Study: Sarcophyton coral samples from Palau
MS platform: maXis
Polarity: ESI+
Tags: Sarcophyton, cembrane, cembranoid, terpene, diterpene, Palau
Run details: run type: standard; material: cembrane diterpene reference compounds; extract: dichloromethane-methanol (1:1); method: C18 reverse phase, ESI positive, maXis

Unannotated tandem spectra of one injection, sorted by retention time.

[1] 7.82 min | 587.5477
strong [over 50%] at m/z 587.5480.
weak [up to 10%] at m/z 585.3897,557.9999,433.2477,359.2156,301.2067,262.9084,184.8700,184.0508,159.0921,147.0915,145.0736,135.0549,133.0730,123.0130,121.0724.

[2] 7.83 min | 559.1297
strong [over 50%] at m/z 559.1295.
weak [up to 10%] at m/z 557.3759,357.0501,327.2194,283.2583,253.0863,207.0801,184.8654,179.0799,149.1095.

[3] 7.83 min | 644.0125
strong [over 50%] at m/z 644.0042,520.5029,343.1776,341.2002,327.2186,325.2021,149.1070.
medium [10 to 50%] at m/z 641.4213,629.4430,527.1784,521.5078,502.4800,437.1984,409.2693,343.2149,340.1896,339.1861,328.2165,264.2568,253.1849,247.1297.

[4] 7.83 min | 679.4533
strong [over 50%] at m/z 375.2062.
medium [10 to 50%] at m/z 679.4555,677.4404,376.2113,373.1924,357.1969,343.2147.
weak [up to 10%] at m/z 676.4559,676.4268,391.2017,374.1941,359.2100,341.1974,329.2036,327.2228,313.2054,291.1427,245.1381,231.1145,205.0663,179.0848,177.0662.

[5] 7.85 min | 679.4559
strong [over 50%] at m/z 375.2061.
medium [10 to 50%] at m/z 679.4544,677.4413,376.2096,373.1939,357.1971,343.2144.
weak [up to 10%] at m/z 676.4478,377.2171,374.1974,360.2126,359.2108,358.1961,355.1793,344.2179,341.2000,329.1946,317.1616,315.1827,273.1289,259.1494,177.0680.

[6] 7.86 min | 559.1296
strong [over 50%] at m/z 559.1284.
weak [up to 10%] at m/z 557.3607,356.8270,280.8610,243.1219,218.0650,189.1048,184.0462,158.9364,157.0763,153.0271,109.0727.

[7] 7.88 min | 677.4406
strong [over 50%] at m/z 677.4445,375.2088,373.1893,343.2162.
medium [10 to 50%] at m/z 675.4584,675.4267,661.4485,376.2106,374.1975,371.2152,371.1771,359.2119,359.1754,358.2030,357.1944,344.2203,341.1971,329.2013,327.2221,299.1501,177.0689,163.0512.

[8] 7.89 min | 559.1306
strong [over 50%] at m/z 559.1270.
weak [up to 10%] at m/z 372.7191,184.8692,181.0689.

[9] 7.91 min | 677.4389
strong [over 50%] at m/z 677.4432,375.2064.
medium [10 to 50%] at m/z 675.4360,376.2091,373.1892,371.2125,371.1751,359.2145,357.1951,344.2212,343.2142,341.1978.
weak [up to 10%] at m/z 674.4343,619.4087,377.2186,358.1952,342.2016,327.2186,325.2007,245.1444,233.1348,191.0825.

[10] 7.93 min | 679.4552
strong [over 50%] at m/z 375.2066.
medium [10 to 50%] at m/z 679.4571,677.4385,376.2097,373.1883,359.2097,357.1955,343.2156,341.2002.
weak [up to 10%] at m/z 676.4603,676.4169,381.2907,377.2165,374.1885,345.1927,344.2238,342.2086,339.1820,329.1962,325.2007,259.1525,245.1405.

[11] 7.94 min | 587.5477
strong [over 50%] at m/z 587.5482.
weak [up to 10%] at m/z 585.3292,558.0176,525.3539,346.7793,303.1437,267.0691,225.0857,184.8671,161.0658,133.0733,123.0529.

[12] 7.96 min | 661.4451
strong [over 50%] at m/z 661.4429,359.2101,357.1946.
medium [10 to 50%] at m/z 659.4275,360.2131,358.1974,341.2005,297.2071.
weak [up to 10%] at m/z 645.4550,617.4478,381.2940,373.1940,361.1930,356.1811,355.1808,343.2157,342.2063,339.1814,327.2198,325.2059,315.1817,245.1353.
